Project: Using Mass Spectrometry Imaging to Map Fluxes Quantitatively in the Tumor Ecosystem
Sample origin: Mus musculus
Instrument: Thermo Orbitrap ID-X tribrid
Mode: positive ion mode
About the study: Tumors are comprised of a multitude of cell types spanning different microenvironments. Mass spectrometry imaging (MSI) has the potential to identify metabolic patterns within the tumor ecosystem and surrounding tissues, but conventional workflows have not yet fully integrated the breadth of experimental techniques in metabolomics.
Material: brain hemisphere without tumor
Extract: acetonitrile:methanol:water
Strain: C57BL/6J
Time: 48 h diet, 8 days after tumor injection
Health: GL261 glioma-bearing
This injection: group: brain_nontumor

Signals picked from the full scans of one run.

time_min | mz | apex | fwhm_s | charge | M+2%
1.66 | 116.143 | 1.6e4 | 29 | - | -
1.66 | 814.687 | 1.5e4 | 39 | - | -
1.66 | 199.180 | 1.0e4 | 19 | - | -
1.66 | 428.365 | 9.3e3 | 13 | - | -
1.66 | 536.165 | 9.2e3 | 15 | - | -
1.66 | 719.578 | 7.7e3 | 19 | - | -
1.66 | 107.060 | 7.4e3 | 17 | - | -
1.66 | 798.646 | 7.2e3 | 17 | - | -
1.66 | 75.010 | 6.6e3 | 17 | - | -
1.66 | 449.346 | 6.6e3 | 11 | - | -
1.66 | 81.401 | 6.5e3 | 17 | - | -
1.66 | 758.606 | 6.1e3 | 7 | - | -
1.66 | 424.363 | 6.0e3 | 7 | - | -
1.66 | 805.676 | 5.6e3 | 11 | - | -
1.66 | 204.089 | 4.5e3 | 13 | - | -
1.69 | 122.094 | 3.7e4 | 9 | - | -
1.69 | 759.638 | 2.6e4 | 21 | 1 | -
1.69 | 828.692 | 2.4e4 | 26 | 1 | -
1.69 | 91.054 | 2.0e4 | 15 | - | -
1.69 | 88.112 | 1.6e4 | 13 | - | -
1.69 | 734.617 | 1.4e4 | 24 | - | -
1.69 | 651.567 | 1.2e4 | 20 | - | -
1.69 | 150.091 | 1.2e4 | 9 | - | -
1.69 | 840.575 | 1.1e4 | 26 | - | -
1.69 | 145.134 | 1.1e4 | 49 | - | -
1.69 | 328.321 | 8.9e3 | 13 | - | -
1.69 | 570.282 | 7.1e3 | 24 | - | -
1.69 | 403.232 | 7.0e3 | 39 | - | -
1.69 | 719.541 | 6.5e3 | 11 | - | -
1.72 | 138.091 | 7.0e4 | 19 | - | -
1.72 | 665.583 | 4.7e4 | 17 | 1 | -
1.72 | 146.980 | 4.4e4 | 11 | - | -
1.72 | 544.340 | 4.0e4 | 15 | 1 | -
1.72 | 464.314 | 3.9e4 | 13 | - | -
1.72 | 108.081 | 2.5e4 | 20 | - | -
1.72 | 466.329 | 2.2e4 | 15 | - | -
1.72 | 826.677 | 1.9e4 | 26 | - | -
1.72 | 547.350 | 1.3e4 | 15 | - | -
1.72 | 158.154 | 1.0e4 | 47 | - | -
1.72 | 412.382 | 1.0e4 | 13 | - | -
1.72 | 408.369 | 9.9e3 | 18 | - | -
1.72 | 165.112 | 8.8e3 | 19 | - | -
1.72 | 411.379 | 8.7e3 | 15 | - | -
1.72 | 86.060 | 7.9e3 | 22 | - | -
1.72 | 123.964 | 7.5e3 | 22 | - | -
1.72 | 226.180 | 6.6e3 | 28 | - | -
1.72 | 532.384 | 6.4e3 | 15 | - | -
1.72 | 424.342 | 6.4e3 | 13 | - | -
1.72 | 409.372 | 5.7e3 | 11 | - | -
1.72 | 174.127 | 5.3e3 | 15 | - | -
1.72 | 728.603 | 4.2e3 | 15 | - | -
1.75 | 526.293 | 6.3e4 | 15 | 1 | 11
1.75 | 525.365 | 5.7e4 | 15 | 1 | -
1.75 | 100.076 | 3.9e4 | 15 | - | -
1.75 | 212.092 | 2.5e4 | 22 | - | -
1.75 | 529.303 | 1.9e4 | 15 | - | -
1.75 | 485.334 | 1.7e4 | 9 | - | -
1.75 | 691.598 | 1.2e4 | 17 | - | -
1.75 | 166.086 | 1.2e4 | 9 | - | -
1.75 | 118.086 | 1.1e4 | 7 | - | -
1.75 | 571.350 | 1.0e4 | 18 | - | -
1.75 | 515.403 | 9.5e3 | 11 | - | -
1.75 | 171.149 | 8.5e3 | 24 | - | -
1.75 | 94.065 | 8.3e3 | 13 | - | -
1.75 | 290.269 | 7.6e3 | 13 | - | -
1.75 | 413.386 | 6.5e3 | 13 | - | -
1.75 | 787.671 | 6.1e3 | 21 | - | -
1.75 | 274.274 | 4.8e3 | 15 | - | -
1.78 | 400.342 | 5.9e4 | 19 | 1 | -
1.78 | 502.293 | 4.8e4 | 13 | 1 | -
1.78 | 480.309 | 3.8e4 | 11 | - | -
1.78 | 527.381 | 3.6e4 | 17 | 1 | 16
1.78 | 511.390 | 3.2e4 | 11 | - | -
1.78 | 438.298 | 2.7e4 | 11 | - | -
1.78 | 457.303 | 2.6e4 | 7 | - | -
1.78 | 398.327 | 2.5e4 | 11 | - | -
1.78 | 513.397 | 1.6e4 | 13 | - | -
1.78 | 171.113 | 1.4e4 | 18 | - | -
1.78 | 569.343 | 1.0e4 | 34 | - | -
1.78 | 652.570 | 7.7e3 | 11 | - | -
1.78 | 520.340 | 7.6e3 | 11 | - | -
1.78 | 124.076 | 7.2e3 | 27 | - | -
1.78 | 92.032 | 7.1e3 | 57 | - | -
1.78 | 156.057 | 7.0e3 | 15 | - | -
1.78 | 576.410 | 6.6e3 | 19 | - | -
1.78 | 116.036 | 6.2e3 | 37 | - | -
1.81 | 454.293 | 7.1e4 | 9 | - | -
1.81 | 280.263 | 5.9e4 | 11 | - | -
1.81 | 91.054 | 5.6e4 | 9 | - | -
1.81 | 239.139 | 5.2e4 | 14 | 1 | -
1.81 | 372.311 | 4.7e4 | 9 | 1 | -
1.81 | 430.348 | 4.1e4 | 7 | 2 | -
1.81 | 507.377 | 4.0e4 | 9 | - | -
1.81 | 130.086 | 3.9e4 | 11 | - | -
1.81 | 508.380 | 3.6e4 | 11 | - | -
1.81 | 506.373 | 3.5e4 | 11 | - | -
1.81 | 509.383 | 3.2e4 | 13 | - | -
1.81 | 510.387 | 3.2e4 | 11 | - | -
1.81 | 370.295 | 2.9e4 | 6 | - | -
1.81 | 393.330 | 2.4e4 | 9 | - | -
